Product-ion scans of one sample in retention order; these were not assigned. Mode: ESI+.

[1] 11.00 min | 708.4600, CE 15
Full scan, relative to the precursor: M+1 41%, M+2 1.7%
216.925:12 301.026:8 302.707:12 312.872:12 352.754:13 370.287:11 389.928:11 437.189:8 447.791:8 486.658:9 516.185:8 517.630:8 632.125:12 665.434:12 685.150:9 699.488:23 708.451:39 708.466:100

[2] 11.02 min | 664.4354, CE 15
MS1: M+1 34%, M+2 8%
134.004:2 226.861:2 365.059:2 383.948:2 430.029:2 434.703:1 447.916:2 455.110:2 468.915:2 502.771:1 561.847:2 586.620:1 593.539:2 598.382:2 624.971:1 633.845:1 643.135:3 664.434:100

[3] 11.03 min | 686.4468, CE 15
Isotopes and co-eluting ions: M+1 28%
179.965:7 240.103:9 320.002:6 343.014:6 369.427:8 399.406:16 422.916:7 435.013:8 467.273:7 496.045:7 515.364:7 533.360:8 537.451:7 592.982:9 643.416:10 668.086:6 674.865:16 686.447:100

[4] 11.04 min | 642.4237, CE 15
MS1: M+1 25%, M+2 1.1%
150.042:2 163.031:1 310.922:1 408.719:1 411.419:1 424.864:1 524.047:2 535.719:1 559.255:1 582.703:2 588.040:1 614.739:2 615.933:1 616.461:1 623.173:1 628.024:2 639.879:1 642.422:100

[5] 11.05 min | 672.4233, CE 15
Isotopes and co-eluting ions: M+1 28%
137.821:22 215.182:17 255.979:26 266.074:16 286.972:19 289.332:30 361.105:40 406.135:18 424.947:18 506.702:22 558.226:37 567.485:16 604.170:18 617.365:17 642.422:100 642.913:49 643.427:33 651.599:32

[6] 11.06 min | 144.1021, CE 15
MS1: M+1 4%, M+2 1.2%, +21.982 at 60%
117.054:100 144.102:79

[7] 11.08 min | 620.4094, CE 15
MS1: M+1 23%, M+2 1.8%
111.904:3 182.045:2 254.111:2 260.982:2 265.012:3 271.058:2 272.318:2 336.753:2 385.088:2 424.434:2 428.752:2 437.495:3 448.810:4 465.086:3 485.771:3 508.348:3 509.173:3 620.407:100

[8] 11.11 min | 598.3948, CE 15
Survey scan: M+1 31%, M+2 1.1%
210.145:3 281.069:3 283.261:4 352.958:3 414.186:5 470.274:5 474.040:4 536.069:3 568.885:3 598.394:100

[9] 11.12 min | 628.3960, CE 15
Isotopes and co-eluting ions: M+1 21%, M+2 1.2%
182.894:38 226.955:59 366.325:41 470.362:38 486.367:41 491.339:41 495.422:100 504.173:89

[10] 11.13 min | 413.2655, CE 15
144.076:99 248.095:100 297.235:100 297.867:75 311.026:80

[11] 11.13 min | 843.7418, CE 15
123.937:14 166.947:5 317.726:10 320.225:7 403.139:8 477.778:6 488.873:6 491.102:7 505.561:10 550.711:6 553.345:9 565.516:13 567.516:5 677.832:6 727.096:8 760.146:13 822.539:8 843.732:100

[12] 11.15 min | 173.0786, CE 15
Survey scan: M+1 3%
113.995:41 116.028:72 118.033:78 120.081:41 127.868:37 132.086:57 134.090:46 135.095:59 140.942:35 143.048:46 143.074:100 144.074:48 145.083:43 150.064:72 159.104:54 161.072:49 165.031:46 165.998:57

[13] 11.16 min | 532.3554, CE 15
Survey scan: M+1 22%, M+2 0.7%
151.046:3 177.044:4 181.208:4 240.872:4 243.944:4 258.004:8 288.341:4 288.917:5 318.928:5 339.868:4 344.118:4 366.680:4 423.832:6 438.398:5 468.757:3 503.227:4 507.653:4 532.356:100

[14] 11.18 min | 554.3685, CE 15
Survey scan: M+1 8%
156.985:50 158.028:50 226.943:70 249.272:100 255.087:60 288.155:52 322.062:55 327.789:70 344.854:65 345.180:52 348.802:50 359.069:63 373.117:80 379.229:57 433.965:52 469.464:65 527.050:73 546.147:65

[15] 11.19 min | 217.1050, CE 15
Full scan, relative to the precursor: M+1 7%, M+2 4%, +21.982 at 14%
110.070:42 133.070:46 134.070:44 155.164:46 173.119:29 176.116:94 185.095:50 209.798:31 217.103:100

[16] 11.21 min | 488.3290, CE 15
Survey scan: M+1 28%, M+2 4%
141.070:26 158.101:23 162.025:18 185.023:29 224.931:23 240.013:19 245.732:18 276.167:32 367.345:33 370.819:18 391.708:18 392.820:28 397.143:23 407.442:19 435.861:18 458.761:20 459.121:19 488.332:100

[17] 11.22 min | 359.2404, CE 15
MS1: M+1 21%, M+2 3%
122.096:3 150.128:3 190.163:4 190.970:3 212.803:3 229.194:14 263.031:4 268.302:6 289.333:8 305.713:3 335.319:5 359.239:100

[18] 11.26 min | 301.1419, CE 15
119.128:42 176.119:28 189.043:66 197.106:36 202.158:77 217.083:51 232.216:32 244.077:36 255.154:100 268.026:51 301.143:51

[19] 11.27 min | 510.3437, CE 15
138.082:80 170.964:49 208.878:100 379.006:65 487.327:60

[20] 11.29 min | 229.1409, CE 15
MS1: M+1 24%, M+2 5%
123.028:48 128.063:36 134.073:41 135.972:38 136.000:57 139.907:54 143.904:67 145.075:39 146.096:42 146.101:49 148.088:72 152.922:39 167.832:48 174.127:100 188.081:36 193.234:48 194.993:44 213.116:52

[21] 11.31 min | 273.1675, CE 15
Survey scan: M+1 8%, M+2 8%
159.095:34 162.104:27 187.118:26 205.834:24 206.061:31 232.150:31 256.189:27 273.167:100

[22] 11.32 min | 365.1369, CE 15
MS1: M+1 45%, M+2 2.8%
123.043:87 255.073:100 330.947:68 365.137:45

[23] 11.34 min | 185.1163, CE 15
107.074:48 107.096:44 110.121:68 119.147:46 122.092:32 122.888:46 125.983:96 137.953:36 139.096:100 139.125:98 145.015:48 148.001:38 155.068:66 166.938:38 168.817:46 172.796:90 180.791:36

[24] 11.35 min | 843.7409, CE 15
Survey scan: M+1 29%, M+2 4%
110.894:15 357.270:12 401.252:10 404.959:13 472.763:15 478.280:11 493.551:12 542.765:15 576.638:12 584.960:21 610.602:19 616.883:13 618.566:13 646.798:12 676.994:16 823.662:15 843.729:70 843.744:100

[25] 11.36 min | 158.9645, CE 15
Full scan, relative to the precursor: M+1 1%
112.142:68 115.053:76 122.085:71 140.049:48 141.055:100

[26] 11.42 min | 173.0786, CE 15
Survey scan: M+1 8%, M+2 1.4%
111.103:31 116.062:19 117.045:29 117.056:44 118.135:25 118.984:65 120.067:28 121.922:19 123.033:28 128.065:100 128.985:71 132.079:73 135.067:41 148.152:19 149.090:20 157.055:63 160.088:23 162.200:21

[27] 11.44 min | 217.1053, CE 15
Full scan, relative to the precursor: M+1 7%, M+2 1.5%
107.060:38 123.078:68 135.092:27 147.080:39 152.062:59 161.072:29 161.838:27 178.048:34 182.094:25 188.963:100 190.127:41 196.938:52 202.158:52 217.106:59

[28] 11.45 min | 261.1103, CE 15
147.100:100 192.113:54 193.995:68 206.155:68 234.189:86 244.170:89 246.065:100 249.181:100

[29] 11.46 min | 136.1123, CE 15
119.497:59 120.080:63 136.110:100

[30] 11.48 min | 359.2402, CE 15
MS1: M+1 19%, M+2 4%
128.982:5 138.940:6 155.150:5 169.156:5 196.953:6 200.826:6 209.111:8 210.949:11 263.214:6 273.219:9 286.926:7 293.201:9 297.681:5 297.831:11 306.862:6 327.125:5 337.014:6 359.238:100

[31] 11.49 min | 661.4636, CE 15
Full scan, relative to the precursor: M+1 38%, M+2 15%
195.099:16 208.203:8 252.160:8 283.734:10 285.241:11 324.955:8 349.157:10 453.651:10 471.365:7 472.538:8 489.350:8 493.334:7 494.888:9 538.768:19 540.448:9 561.722:8 572.740:8 661.467:100

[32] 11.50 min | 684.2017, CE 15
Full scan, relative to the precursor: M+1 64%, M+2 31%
147.065:69 208.033:30 221.087:59 222.089:31 223.081:41 267.000:69 295.101:25 323.656:37 341.014:100 341.022:71 342.015:25 342.023:28 355.071:62 400.983:57 429.085:45 430.082:63 460.348:32 684.205:32

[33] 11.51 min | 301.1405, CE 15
119.074:39 164.998:39 184.976:42 186.908:50 203.067:50 255.154:42 283.136:100

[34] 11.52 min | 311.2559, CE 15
124.041:44 138.102:59 183.992:50 184.888:59 185.115:47 192.088:47 196.139:62 199.073:41 203.919:50 219.970:62 258.847:62 266.160:100

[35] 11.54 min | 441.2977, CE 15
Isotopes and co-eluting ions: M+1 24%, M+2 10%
119.982:45 147.853:35 148.027:43 161.172:44 225.233:61 226.971:34 246.252:39 257.991:47 297.691:77 319.260:42 336.348:43 366.901:35 371.336:36 382.948:50 405.329:52 409.405:37 413.681:37 441.303:100

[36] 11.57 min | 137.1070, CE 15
123.070:100 137.109:90

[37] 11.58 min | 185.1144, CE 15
131.061:100

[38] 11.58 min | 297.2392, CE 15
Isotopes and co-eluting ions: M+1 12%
133.103:73 174.116:55 225.800:62 231.059:100

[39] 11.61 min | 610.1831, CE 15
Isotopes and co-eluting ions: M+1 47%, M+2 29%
149.046:6 221.086:36 223.082:8 266.993:8 267.001:38 267.999:10 281.052:41 282.049:10 283.053:8 285.008:6 326.968:13 355.069:100 356.068:22 357.071:11 385.990:6 408.275:6 426.930:6 610.174:5

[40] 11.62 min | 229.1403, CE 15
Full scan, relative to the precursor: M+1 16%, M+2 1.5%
120.045:25 124.090:41 128.047:53 143.011:49 143.095:100 145.054:65 148.063:29 174.131:82 177.110:33 199.085:31 211.058:27 212.115:49 213.113:85 214.881:29

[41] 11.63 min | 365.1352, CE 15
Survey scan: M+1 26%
222.905:37 264.278:31 268.206:47 291.117:39 298.000:35 299.080:35 322.202:53 327.967:53 340.856:37 349.228:100

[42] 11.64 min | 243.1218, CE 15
109.076:100 165.116:64 201.118:57 203.090:68 227.129:75 227.221:86 243.125:96

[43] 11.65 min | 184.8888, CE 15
119.302:73 137.949:100 170.096:51

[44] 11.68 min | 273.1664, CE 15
135.087:30 175.122:35 175.138:33 180.081:33 215.159:33 224.143:44 233.192:26 234.126:52 236.734:43 242.119:89 258.945:72 259.992:26 273.168:100

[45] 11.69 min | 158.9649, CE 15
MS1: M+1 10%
105.058:61 144.078:31 157.081:100

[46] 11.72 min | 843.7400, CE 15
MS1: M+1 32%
165.049:9 269.846:4 296.112:4 358.150:4 436.437:5 437.866:7 458.133:6 560.478:4 565.531:4 566.513:4 573.487:4 587.501:9 589.508:4 615.526:6 618.512:7 718.711:5 747.187:4 843.741:100

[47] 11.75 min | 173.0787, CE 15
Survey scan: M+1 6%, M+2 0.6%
115.027:57 117.054:59 119.035:35 136.086:67 137.937:31 144.084:45 144.160:45 153.083:100 154.020:39 158.099:31 159.832:35 160.077:88 161.099:39 170.096:55

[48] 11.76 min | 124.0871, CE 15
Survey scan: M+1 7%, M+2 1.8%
111.950:35 124.084:100

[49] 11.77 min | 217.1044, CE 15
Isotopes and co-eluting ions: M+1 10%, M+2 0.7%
109.010:100 116.048:42 120.082:55 142.066:75 158.064:67 160.077:69 195.133:56

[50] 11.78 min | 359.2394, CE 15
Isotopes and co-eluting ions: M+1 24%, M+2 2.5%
255.151:8 359.240:100

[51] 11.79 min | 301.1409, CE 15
161.104:100 168.073:66 175.115:97 245.977:59

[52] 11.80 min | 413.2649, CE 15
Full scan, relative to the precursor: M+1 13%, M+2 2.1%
102.947:67 103.947:62 143.071:58 144.170:100 190.958:65 219.882:73 220.860:60 225.757:65 251.754:58 263.765:84 274.115:69 282.209:82 294.231:78 333.659:71 346.918:76 354.208:89 358.240:64 365.099:78

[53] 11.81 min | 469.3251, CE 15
104.911:33 120.084:38 174.064:26 196.113:44 211.038:31 247.096:28 256.290:38 301.119:29 341.048:100 381.870:43 381.994:35 388.292:63 394.138:29 441.866:49 443.035:35 447.952:31 466.060:28 469.330:51

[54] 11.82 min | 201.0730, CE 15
102.031:74 104.882:83 146.069:69 146.094:100 163.100:83 184.229:74

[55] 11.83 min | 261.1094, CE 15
147.106:54 157.067:64 218.094:43 219.113:49 221.148:59 239.090:49 244.081:97 244.894:67 252.069:100

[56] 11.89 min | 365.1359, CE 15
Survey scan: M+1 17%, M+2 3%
147.008:55 167.911:45 169.066:62 185.890:49 203.977:49 218.834:47 247.023:100 249.826:53 260.308:53 268.095:85 270.915:51 291.120:66 311.340:60 333.820:47 353.710:49 359.251:79 362.157:70 365.137:40

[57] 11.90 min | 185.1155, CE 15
131.076:66 132.078:42 142.159:53 147.113:45 153.068:37 155.063:47 168.076:100 173.082:92 173.809:89

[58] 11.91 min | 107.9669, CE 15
102.240:100

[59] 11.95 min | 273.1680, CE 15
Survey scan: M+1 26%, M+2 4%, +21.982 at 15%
119.078:8 121.067:15 147.079:13 148.087:13 168.078:7 176.119:8 180.079:7 184.071:11 201.112:8 209.201:7 214.138:7 217.928:13 218.861:7 222.207:6 230.139:7 232.135:8 262.008:7 273.165:100

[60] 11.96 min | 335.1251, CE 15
131.069:30 160.100:36 200.867:60 224.044:52 265.143:28 266.876:32 298.207:58 313.727:58 316.676:46 335.123:100

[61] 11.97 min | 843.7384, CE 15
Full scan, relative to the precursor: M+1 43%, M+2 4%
245.928:8 446.835:7 485.159:11 504.132:8 531.448:15 542.642:7 551.501:12 636.254:13 729.757:10 741.547:7 750.904:10 769.659:9 772.813:8 773.602:8 775.676:8 808.548:9 821.795:9 843.741:100

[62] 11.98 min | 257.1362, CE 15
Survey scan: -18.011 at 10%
149.083:26 159.066:20 175.122:16 184.108:16 188.145:21 196.034:30 201.090:21 201.118:21 217.143:17 247.855:100

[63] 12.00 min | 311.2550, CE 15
125.879:98 129.064:63 178.174:57 181.926:57 191.967:56 199.074:57 216.258:67 233.765:48 237.110:91 237.178:48 247.769:46 250.989:100 251.831:76 262.230:91 267.136:70 277.731:74 303.929:54 304.757:48

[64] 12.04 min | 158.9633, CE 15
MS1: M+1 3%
117.043:100 120.022:73 134.088:69

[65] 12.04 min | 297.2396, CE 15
158.192:60 172.113:100 269.115:43

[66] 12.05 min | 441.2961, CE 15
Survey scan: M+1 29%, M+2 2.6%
162.978:45 232.977:73 353.274:100 375.178:38 386.953:40 441.300:70

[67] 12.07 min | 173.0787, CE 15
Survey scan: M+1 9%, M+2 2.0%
104.946:51 105.000:26 108.097:53 118.064:43 119.160:42 142.069:38 142.103:43 148.005:26 150.132:32 154.993:34 156.183:51 156.901:28 157.084:25 157.090:62 159.105:28 163.837:30 169.114:100 173.079:42

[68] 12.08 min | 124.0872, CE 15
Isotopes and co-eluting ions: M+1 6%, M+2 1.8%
118.436:30 124.087:100

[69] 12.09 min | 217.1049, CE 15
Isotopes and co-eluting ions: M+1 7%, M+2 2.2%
133.075:70 137.086:70 141.056:78 158.100:89 174.101:74 175.099:100 176.118:56 177.110:70 184.092:73 190.896:67 192.170:56 204.078:52 209.251:56

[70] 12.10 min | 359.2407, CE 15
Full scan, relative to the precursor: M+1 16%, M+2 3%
119.084:13 167.009:5 167.070:5 175.096:14 230.841:6 240.265:7 274.183:5 327.967:11 342.169:6 349.002:7 359.240:100

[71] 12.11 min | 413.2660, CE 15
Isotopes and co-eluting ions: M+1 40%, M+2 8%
161.020:100 163.813:37 235.114:37 261.086:26 302.136:30 338.126:35 355.211:28 413.263:57

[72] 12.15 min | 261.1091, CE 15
110.070:43 159.089:48 164.121:54 173.135:34 217.101:64 218.188:34 249.892:59 255.746:100 258.161:45

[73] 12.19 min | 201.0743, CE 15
146.072:26 146.083:40 150.108:100 161.107:63 162.126:28 173.080:26

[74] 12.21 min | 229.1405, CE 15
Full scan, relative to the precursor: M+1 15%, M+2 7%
107.099:62 108.865:32 132.997:72 146.979:37 147.042:35 147.091:38 148.173:100 154.066:46 154.862:63 160.910:33 161.100:37 166.823:75 182.914:42 183.064:32 199.094:32 202.976:47 221.991:38 225.843:33

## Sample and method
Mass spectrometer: Waters SYNAPT G2-S
